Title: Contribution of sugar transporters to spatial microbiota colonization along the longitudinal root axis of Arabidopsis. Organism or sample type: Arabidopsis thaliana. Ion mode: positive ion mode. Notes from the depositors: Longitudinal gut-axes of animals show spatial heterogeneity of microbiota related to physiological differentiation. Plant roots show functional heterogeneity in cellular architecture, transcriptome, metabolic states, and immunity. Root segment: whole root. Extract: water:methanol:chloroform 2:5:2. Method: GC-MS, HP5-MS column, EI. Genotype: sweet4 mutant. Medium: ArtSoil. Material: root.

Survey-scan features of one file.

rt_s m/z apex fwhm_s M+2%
1207 123.0 2.0e3 3 -
1207 204.1 1.5e4 2 -
1207 111.1 7.0e3 2 -
1207 85.1 5.0e3 2 -
1207 109.1 3.0e3 2 -
1207 170.0 2.4e3 3 -
1207 367.3 2.3e3 2 -
1207 185.1 5.7e3 2 18
1207 156.1 3.1e3 3 -
1207 386.3 2.5e3 2 -
1207 296.2 2.0e3 2 -
1209 197.0 2.1e3 2 -
1209 314.0 2.0e3 2 -
1211 203.0 2.1e3 2 -
1220 221.0 3.5e3 2 -
1220 295.0 2.3e3 2 -
1226 356.1 2.7e3 2 -
1231 242.0 3.9e3 2 -
1231 361.2 5.4e3 2 -
1231 314.1 3.2e3 2 -
1232 451.1 6.4e3 2 28
1232 373.0 3.6e3 1 -
1232 156.0 3.3e3 2 -
1232 389.1 2.9e3 2 -
1232 179.0 2.3e3 2 -
1232 218.1 6.8e3 3 -
1232 355.1 4.1e3 2 -
1232 467.1 2.3e3 2 29
1232 529.1 2.3e3 2 23
1232 348.1 4.7e3 2 15
1232 259.1 3.0e3 2 -
1232 390.0 2.0e3 2 -
1234 111.1 2.0e3 3 -
1234 315.1 2.0e3 2 -
1235 112.1 1.2e4 2 -
1235 70.1 1.1e4 2 -
1235 71.1 1.1e4 2 -
1235 83.1 6.6e3 2 -
1235 113.1 6.5e3 2 -
1235 143.1 5.3e3 2 -
1235 84.0 4.9e3 2 -
1235 98.1 4.8e3 2 -
1235 97.0 3.9e3 2 -
1235 297.2 3.3e3 2 -
1235 158.1 2.8e3 2 -
1235 166.0 2.6e3 2 -
1235 157.0 2.6e3 5 -
1235 184.0 2.3e3 2 -
1235 67.0 2.1e3 7 -
1235 121.0 2.0e3 2 -
1235 72.0 1.9e3 4 -
1235 169.0 3.5e3 2 -
1235 203.1 3.4e3 2 -
1235 139.1 3.0e3 2 -
1235 243.0 2.8e3 2 -
1235 125.0 2.5e3 2 -
1235 191.1 1.1e4 2 -
1235 192.1 2.7e3 2 -
1235 271.1 3.5e3 2 -
1235 116.0 2.4e3 2 -
1235 161.0 2.0e3 2 -
1240 169.0 4.4e3 2 -
1240 219.1 3.4e3 3 -
1240 494.2 3.1e3 2 20
1240 189.0 2.8e3 2 -
1240 245.1 2.8e3 2 -
1240 333.1 2.7e3 2 -
1240 231.0 2.1e3 3 -
1240 271.1 4.0e3 2 -
1240 243.1 3.7e3 2 -
1240 319.1 3.3e3 2 26
1240 305.1 2.4e3 3 -
1240 160.0 2.1e3 2 -
1240 451.2 2.2e3 2 -
1243 160.0 2.3e3 2 -
1243 361.2 1.1e4 2 21
1243 117.0 1.0e4 2 -
1243 129.0 6.9e3 3 -
1243 132.0 5.4e3 2 -
1243 201.0 2.4e3 2 -
1243 425.4 6.6e3 2 -
1243 145.1 5.3e3 3 -
1243 440.4 2.4e3 1 -
1244 205.0 7.1e3 3 -
1244 339.0 5.3e3 2 -
1244 206.0 3.1e3 3 -
1244 250.9 2.2e3 2 -
1244 340.0 2.0e3 2 -
1244 267.0 1.5e4 2 25
1244 505.2 1.3e4 2 15
1244 415.1 1.3e4 2 25
1244 327.0 1.1e4 2 27
1244 265.0 7.7e3 2 -
1244 358.0 7.5e3 1 11
1244 325.0 7.1e3 2 -
1244 399.0 6.0e3 2 -
1244 461.0 4.4e3 2 26
1244 280.1 2.7e3 2 -
1244 266.0 2.6e3 2 -
1244 248.9 2.5e3 2 -
